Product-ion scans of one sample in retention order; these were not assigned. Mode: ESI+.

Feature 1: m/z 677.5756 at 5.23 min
- ++++ [above 50% of base peak]: 184.074
- +++ [20-50%]: 185.076
- ++ [5-20%]: 186.078
- + [below 5%]: 659.540

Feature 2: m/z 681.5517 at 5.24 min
- ++++ [above 50% of base peak]: 677.548
- +++ [20-50%]: 184.073
- ++ [5-20%]: 185.076; 622.475; 681.550
- + [below 5%]: 186.077; 498.484

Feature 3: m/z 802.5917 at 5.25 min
- ++++ [above 50% of base peak]: 784.585; 802.595
- +++ [20-50%]: 184.074; 677.549
- ++ [5-20%]: 681.550
- + [below 5%]: 622.477

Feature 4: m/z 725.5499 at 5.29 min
- ++++ [above 50% of base peak]: 701.556
- +++ [20-50%]: 184.073
- ++ [5-20%]: 413.265; 725.552

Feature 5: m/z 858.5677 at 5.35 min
- ++++ [above 50% of base peak]: 219.174; 564.340; 675.541; 752.520; 817.548; 858.574
- +++ [20-50%]: 632.333; 782.508
- ++ [5-20%]: 59.062; 184.073; 217.159; 260.164; 346.176; 688.397
- + [below 5%]: 413.265; 508.276; 576.272; 723.534; 744.464; 757.548; 759.573; 800.581

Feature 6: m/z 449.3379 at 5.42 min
- ++++ [above 50% of base peak]: 59.063; 340.357
- +++ [20-50%]: 366.374
- ++ [5-20%]: 149.023; 349.352; 449.338
- + [below 5%]: 165.092; 289.174; 331.338; 366.321; 417.161; 447.345

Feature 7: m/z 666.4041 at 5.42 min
- ++++ [above 50% of base peak]: 621.345
- +++ [20-50%]: 340.357
- ++ [5-20%]: 366.372; 415.180
- + [below 5%]: 225.066; 229.097; 239.083; 349.351; 447.348; 449.342; 449.361; 666.403

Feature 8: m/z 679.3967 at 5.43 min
- ++++ [above 50% of base peak]: 184.073; 621.342
- +++ [20-50%]: 679.390
- ++ [5-20%]: 59.062; 185.077; 340.357; 366.373; 666.376
- + [below 5%]: 415.179; 449.341; 666.415

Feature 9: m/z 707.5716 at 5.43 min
- ++++ [above 50% of base peak]: 698.502
- +++ [20-50%]: 621.347; 653.438; 678.504; 679.508
- ++ [5-20%]: 184.073; 515.461; 639.454; 679.394; 707.565
- + [below 5%]: 119.085; 340.355; 385.295; 514.461; 519.367; 524.502; 648.494

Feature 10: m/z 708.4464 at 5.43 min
- ++++ [above 50% of base peak]: 698.501
- +++ [20-50%]: 621.346; 653.440; 678.502; 679.509
- ++ [5-20%]: 515.466; 524.503; 639.446; 648.492; 679.393; 708.448
- + [below 5%]: 88.112; 184.072; 340.359; 514.466; 519.370; 649.491; 666.363; 679.360

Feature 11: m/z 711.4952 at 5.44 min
- ++++ [above 50% of base peak]: 698.501; 711.491
- +++ [20-50%]: 653.436; 678.501; 707.566
- ++ [5-20%]: 59.063; 621.347; 639.450; 648.491; 679.400; 679.508; 708.411; 708.451; 708.563
- + [below 5%]: 184.070; 340.357; 449.344; 515.456; 524.493; 649.498; 679.351; 679.381

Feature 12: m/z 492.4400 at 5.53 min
- ++++ [above 50% of base peak]: 429.370; 431.372
- +++ [20-50%]: 447.345; 492.434
- ++ [5-20%]: 102.128; 149.023; 165.090; 167.070; 203.129; 363.171; 419.234; 427.366; 475.297
- + [below 5%]: 166.093; 167.095; 205.122; 251.046; 289.177; 307.107; 307.190; 403.346; 431.245

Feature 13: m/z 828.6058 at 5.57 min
- ++++ [above 50% of base peak]: 804.551; 810.598; 828.606
- +++ [20-50%]: 184.073
- ++ [5-20%]: 817.256; 817.546
- + [below 5%]: 219.174; 780.550; 804.257

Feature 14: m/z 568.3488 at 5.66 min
- ++++ [above 50% of base peak]: 439.204; 551.323
- +++ [20-50%]: 383.135; 495.269
- ++ [5-20%]: 327.079
- + [below 5%]: 495.246

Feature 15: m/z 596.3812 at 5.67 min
- ++++ [above 50% of base peak]: 439.204; 551.326
- +++ [20-50%]: 383.141; 495.266; 596.385
- ++ [5-20%]: 327.081; 568.347
- + [below 5%]: 500.258

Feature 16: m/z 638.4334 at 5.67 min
- ++++ [above 50% of base peak]: 439.200; 495.260; 551.325
- +++ [20-50%]: 383.141; 609.386; 621.307
- ++ [5-20%]: 88.114; 327.079; 568.347; 596.392; 609.350; 609.371
- + [below 5%]: 327.063; 453.118; 596.422

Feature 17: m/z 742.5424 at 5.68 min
- ++++ [above 50% of base peak]: 730.536
- +++ [20-50%]: 184.073
- ++ [5-20%]: 742.538
- + [below 5%]: 719.566

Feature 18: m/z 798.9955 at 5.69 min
- ++++ [above 50% of base peak]: 730.534; 766.535
- +++ [20-50%]: 184.072; 742.537
- + [below 5%]: 391.281; 719.572

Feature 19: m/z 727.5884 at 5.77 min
- ++++ [above 50% of base peak]: 184.073; 715.573

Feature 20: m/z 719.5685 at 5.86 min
- ++++ [above 50% of base peak]: 184.072; 719.559
- ++ [5-20%]: 185.075; 556.527; 700.580
- + [below 5%]: 538.515; 557.534

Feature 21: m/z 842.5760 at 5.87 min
- ++++ [above 50% of base peak]: 730.537; 842.578
- ++ [5-20%]: 59.063; 184.073

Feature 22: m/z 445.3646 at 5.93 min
- ++++ [above 50% of base peak]: 139.075; 445.362
- +++ [20-50%]: 135.122; 137.130; 217.123
- ++ [5-20%]: 55.024; 69.073; 71.086; 81.069; 83.095; 121.105; 124.050; 137.058; 149.131; 165.087; 189.129
- + [below 5%]: 83.086

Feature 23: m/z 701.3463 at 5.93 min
- ++++ [above 50% of base peak]: 184.075; 445.369
- +++ [20-50%]: 139.075; 163.147; 165.086; 289.292; 417.374
- ++ [5-20%]: 121.097; 139.092; 147.119; 149.135; 165.053; 193.082; 193.104; 235.127; 307.305; 427.388; 445.352
- + [below 5%]: 135.125

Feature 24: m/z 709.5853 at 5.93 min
- ++++ [above 50% of base peak]: 184.072; 701.549
- +++ [20-50%]: 139.075; 445.367; 709.588
- ++ [5-20%]: 125.001; 135.116; 163.147; 289.288; 307.297; 650.500; 683.554; 701.616
- + [below 5%]: 165.054; 184.096; 193.089; 231.137; 399.371

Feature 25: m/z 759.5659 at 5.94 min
- ++++ [above 50% of base peak]: 759.564
- +++ [20-50%]: 184.073
- ++ [5-20%]: 185.077; 186.077; 445.369; 701.562; 709.577
- + [below 5%]: 125.003; 139.073; 193.086; 289.290; 307.297; 417.377; 427.359; 445.390; 526.515; 650.506; 699.334; 709.512

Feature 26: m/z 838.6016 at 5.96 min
- ++++ [above 50% of base peak]: 780.551; 830.566
- ++ [5-20%]: 184.073; 806.563; 838.604

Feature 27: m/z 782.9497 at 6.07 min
- ++++ [above 50% of base peak]: 184.073
- ++ [5-20%]: 185.075; 756.550; 780.060
- + [below 5%]: 125.000; 520.337

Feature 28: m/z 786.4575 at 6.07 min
- ++++ [above 50% of base peak]: 184.073; 782.566
- +++ [20-50%]: 783.568
- ++ [5-20%]: 185.075; 726.558
- + [below 5%]: 125.000; 186.077

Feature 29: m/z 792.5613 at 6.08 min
- ++++ [above 50% of base peak]: 782.566; 786.583
- +++ [20-50%]: 184.073
- ++ [5-20%]: 726.553; 783.570
- + [below 5%]: 185.075; 186.076; 369.349; 370.352; 785.572

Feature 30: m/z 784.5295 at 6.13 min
- ++++ [above 50% of base peak]: 184.073; 778.533
- +++ [20-50%]: 185.076
- ++ [5-20%]: 186.077; 595.465; 719.459; 776.572
- + [below 5%]: 782.058

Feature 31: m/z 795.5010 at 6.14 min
- ++++ [above 50% of base peak]: 784.572
- +++ [20-50%]: 184.072
- ++ [5-20%]: 185.075
- + [below 5%]: 795.506

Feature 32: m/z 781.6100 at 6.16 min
- ++++ [above 50% of base peak]: 184.073
- +++ [20-50%]: 729.589
- ++ [5-20%]: 185.076
- + [below 5%]: 779.050

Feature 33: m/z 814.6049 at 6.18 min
- ++++ [above 50% of base peak]: 794.566
- +++ [20-50%]: 184.072; 756.551
- ++ [5-20%]: 781.552; 814.598

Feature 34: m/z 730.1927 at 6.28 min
- ++++ [above 50% of base peak]: 184.073
- +++ [20-50%]: 717.588
- + [below 5%]: 185.076

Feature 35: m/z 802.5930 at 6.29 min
- ++++ [above 50% of base peak]: 184.072; 579.529; 732.548; 782.563; 790.571; 802.587
- + [below 5%]: 369.349; 649.514; 758.565; 768.567

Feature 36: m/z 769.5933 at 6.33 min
- ++++ [above 50% of base peak]: 580.537; 764.548
- +++ [20-50%]: 579.533; 623.502
- ++ [5-20%]: 184.072; 729.586; 752.548
- + [below 5%]: 758.568

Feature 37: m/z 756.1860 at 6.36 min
- ++++ [above 50% of base peak]: 184.073; 720.551
- +++ [20-50%]: 722.507
- ++ [5-20%]: 359.258; 364.259; 722.557
- + [below 5%]: 185.077; 186.076; 581.493

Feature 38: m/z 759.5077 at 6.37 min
- ++++ [above 50% of base peak]: 184.073
- +++ [20-50%]: 185.075
- ++ [5-20%]: 125.000; 184.960; 757.139
- + [below 5%]: 86.097; 184.850; 184.863; 496.337; 497.341; 576.503

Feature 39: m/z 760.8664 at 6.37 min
- ++++ [above 50% of base peak]: 184.073
- +++ [20-50%]: 185.076
- ++ [5-20%]: 186.077; 758.139
- + [below 5%]: 125.000

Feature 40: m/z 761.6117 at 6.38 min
- ++++ [above 50% of base peak]: 184.073
- +++ [20-50%]: 185.076; 186.077
- + [below 5%]: 187.080; 759.133

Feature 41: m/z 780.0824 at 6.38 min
- ++++ [above 50% of base peak]: 761.576
- +++ [20-50%]: 184.073
- ++ [5-20%]: 185.076; 721.472; 758.568; 759.571; 760.569
- + [below 5%]: 186.077; 597.481

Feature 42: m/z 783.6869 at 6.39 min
- ++++ [above 50% of base peak]: 184.073
- +++ [20-50%]: 185.075
- ++ [5-20%]: 780.548; 781.061
- + [below 5%]: 125.000; 184.960; 761.577

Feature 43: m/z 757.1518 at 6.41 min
- ++++ [above 50% of base peak]: 184.072
- ++ [5-20%]: 185.076

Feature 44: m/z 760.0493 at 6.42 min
- ++++ [above 50% of base peak]: 184.073
- +++ [20-50%]: 185.075
- ++ [5-20%]: 125.000; 186.077
- + [below 5%]: 86.098; 757.137; 758.134

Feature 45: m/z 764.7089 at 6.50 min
- ++++ [above 50% of base peak]: 748.562
- +++ [20-50%]: 184.072; 575.501; 579.532
- ++ [5-20%]: 359.257; 390.274; 607.507; 623.500; 716.518
- + [below 5%]: 185.077; 361.272; 385.271; 388.260

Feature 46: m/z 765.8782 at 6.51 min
- ++++ [above 50% of base peak]: 625.516
- +++ [20-50%]: 184.073; 579.531; 623.501; 748.526; 748.567
- ++ [5-20%]: 339.287; 575.500; 580.534; 624.501; 716.521
- + [below 5%]: 359.259; 607.508; 758.568

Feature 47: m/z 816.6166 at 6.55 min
- ++++ [above 50% of base peak]: 758.567
- +++ [20-50%]: 766.563; 816.610
- ++ [5-20%]: 184.073; 625.517

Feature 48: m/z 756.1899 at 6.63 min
- ++++ [above 50% of base peak]: 746.567
- +++ [20-50%]: 184.073

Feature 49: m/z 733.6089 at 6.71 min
- ++++ [above 50% of base peak]: 733.608
- +++ [20-50%]: 184.073
- ++ [5-20%]: 185.076; 718.577
- + [below 5%]: 186.077; 715.601; 731.263

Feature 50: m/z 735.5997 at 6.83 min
- ++++ [above 50% of base peak]: 184.073
- ++ [5-20%]: 185.076

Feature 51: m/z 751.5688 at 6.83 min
- ++++ [above 50% of base peak]: 735.570
- +++ [20-50%]: 184.073
- ++ [5-20%]: 361.272; 362.276; 390.274; 391.278; 610.524; 734.565
- + [below 5%]: 185.076; 387.287; 388.291

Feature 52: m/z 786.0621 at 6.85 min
- ++++ [above 50% of base peak]: 184.073; 768.585
- ++ [5-20%]: 185.075; 760.579
- + [below 5%]: 124.999; 186.077; 627.531

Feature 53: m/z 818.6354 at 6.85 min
- ++++ [above 50% of base peak]: 184.072; 760.580; 785.583; 786.588
- ++ [5-20%]: 768.586
- + [below 5%]: 185.076

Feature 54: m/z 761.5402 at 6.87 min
- ++++ [above 50% of base peak]: 184.073
- +++ [20-50%]: 185.075; 759.151
- ++ [5-20%]: 125.000; 184.960; 744.587; 750.539
- + [below 5%]: 86.098; 184.851; 184.863; 361.275; 390.277; 496.337; 497.342; 578.521; 609.522

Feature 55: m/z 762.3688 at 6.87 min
- ++++ [above 50% of base peak]: 184.073
- +++ [20-50%]: 185.076
- ++ [5-20%]: 186.078; 760.147
- + [below 5%]: 125.000

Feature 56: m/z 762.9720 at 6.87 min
- ++++ [above 50% of base peak]: 184.073
- +++ [20-50%]: 185.076
- ++ [5-20%]: 186.078
- + [below 5%]: 125.000; 760.150

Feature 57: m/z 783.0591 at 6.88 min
- ++++ [above 50% of base peak]: 184.073; 780.587
- ++ [5-20%]: 723.490; 724.494; 760.585; 762.590
- + [below 5%]: 577.518; 599.498; 600.501; 763.591

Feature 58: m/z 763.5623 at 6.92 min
- ++++ [above 50% of base peak]: 184.073; 758.568
- +++ [20-50%]: 185.076; 186.078
- + [below 5%]: 761.149

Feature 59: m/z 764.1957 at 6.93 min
- ++++ [above 50% of base peak]: 184.073
- +++ [20-50%]: 185.076; 186.077
- ++ [5-20%]: 187.080; 762.589
- + [below 5%]: 124.999; 579.532; 760.582; 761.588

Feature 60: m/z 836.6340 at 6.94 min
- ++++ [above 50% of base peak]: 184.073; 798.599
- ++ [5-20%]: 185.076
- + [below 5%]: 763.591; 764.594; 833.926

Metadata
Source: Homo sapiens
This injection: material: plasma
Title: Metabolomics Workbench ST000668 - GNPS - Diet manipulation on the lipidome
